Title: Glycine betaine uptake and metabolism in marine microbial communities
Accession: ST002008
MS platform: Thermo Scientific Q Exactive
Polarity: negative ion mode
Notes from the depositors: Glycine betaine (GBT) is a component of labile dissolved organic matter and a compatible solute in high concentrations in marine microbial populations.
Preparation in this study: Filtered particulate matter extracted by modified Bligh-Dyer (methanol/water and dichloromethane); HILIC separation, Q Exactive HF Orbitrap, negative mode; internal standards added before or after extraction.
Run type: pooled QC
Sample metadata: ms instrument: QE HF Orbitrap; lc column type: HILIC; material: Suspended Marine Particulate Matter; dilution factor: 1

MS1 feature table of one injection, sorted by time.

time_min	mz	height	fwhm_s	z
9.16	152.883	2.6e5	30	-
9.16	60.977	9.6e4	9	-
9.16	346.872	8.9e4	15	-
9.18	145.051	6.1e5	8	-
9.18	61.001	5.3e5	5	-
9.18	131.035	4.6e5	9	-
9.18	130.040	4.5e5	6	-
9.18	157.051	3.3e5	17	-
9.18	118.040	3.0e5	9	-
9.18	107.043	2.6e5	8	-
9.18	186.078	2.2e5	9	-
9.18	175.062	2.0e5	9	-
9.18	147.067	1.8e5	15	-
9.18	189.078	1.7e5	13	-
9.18	198.078	1.7e5	18	-
9.18	162.067	1.5e5	12	-
9.18	172.062	1.5e5	11	-
9.18	177.078	1.1e5	15	-
9.18	161.046	1.0e5	11	-
9.18	216.089	7.9e4	8	-
9.18	272.796	6.7e4	11	-
9.19	159.067	2.3e5	16	-
9.21	133.886	2.5e5	40	-
9.21	270.798	1.8e5	17	-
9.21	164.839	9.6e4	8	-
9.21	111.019	7.2e4	5	-
9.22	61.036	2.3e5	18	-
9.22	60.947	2.2e5	15	-
9.22	92.049	8.3e4	37	-
9.24	156.997	1.6e5	25	-
9.24	72.992	8.2e4	14	-
9.25	96.921	3.7e5	37	-
9.25	206.822	1.2e5	23	-
9.25	152.002	1.1e5	12	-
9.27	60.870	4.6e5	9	-
9.27	202.828	1.3e5	25	-
9.29	286.880	3.6e5	52	-
9.29	197.808	8.4e4	22	-
9.29	177.859	5.8e4	12	-
9.30	60.967	2.5e5	14	-
9.32	61.027	1.6e5	12	-
9.32	228.028	1.2e5	22	-
9.33	288.877	2.6e5	52	-
9.33	208.061	6.5e4	18	-
9.36	173.082	1.8e5	15	-
9.36	150.860	6.8e4	20	-
9.38	152.995	4.2e5	9	-
9.38	71.013	1.6e5	22	-
9.38	137.035	1.0e5	24	-
9.38	124.121	8.5e4	13	-
9.40	61.001	6.1e5	13	-
9.40	115.003	5.0e5	8	-
9.40	210.059	7.2e4	7	-
9.41	164.035	5.9e4	11	-
9.43	290.874	7.3e4	27	-
9.43	172.062	6.8e4	6	-
9.43	190.073	6.3e4	15	-
9.43	129.055	6.3e4	9	-
9.43	287.880	4.6e4	10	-
9.44	60.983	6.1e5	6	-
9.44	93.008	7.6e4	7	-
9.44	108.019	7.4e4	8	-
9.44	210.942	6.5e4	6	-
9.44	318.061	5.0e4	12	-
9.46	282.085	8.9e4	7	-
9.46	185.083	6.2e4	7	-
9.47	94.992	5.9e4	14	-
9.49	60.870	3.2e5	5	-
9.49	213.073	6.4e4	14	-
9.50	144.969	5.2e4	10	-
9.50	161.083	4.1e4	7	-
9.52	284.268	4.7e4	8	-
9.54	217.108	1.1e5	11	-
9.54	412.148	1.1e5	12	-
9.55	171.066	4.3e5	12	-
9.55	102.055	5.2e4	7	-
9.55	94.956	4.1e4	4	-
9.57	61.001	5.0e5	13	-
9.58	246.057	2.5e5	48	-
9.58	127.076	1.7e5	11	-
9.58	172.925	4.7e4	17	-
9.58	121.099	3.6e4	6	-
9.60	188.092	1.3e5	19	-
9.61	346.872	5.2e4	16	-
9.61	172.069	5.0e4	9	-
9.61	233.155	4.4e4	7	-
9.63	122.035	1.7e5	17	-
9.63	144.056	1.1e5	23	-
9.63	138.066	7.7e4	12	-
9.63	111.055	6.2e4	16	-
9.63	200.094	5.7e4	14	-
9.63	114.055	4.0e4	11	-
9.63	110.024	3.3e4	12	-
9.63	183.067	3.1e4	6	-
9.64	107.036	6.1e5	6	1
9.64	179.034	5.6e4	13	-
9.64	100.039	5.2e4	12	-
9.66	128.034	4.2e4	12	-
9.67	152.046	6.4e4	13	-
9.67	121.040	6.1e4	19	-
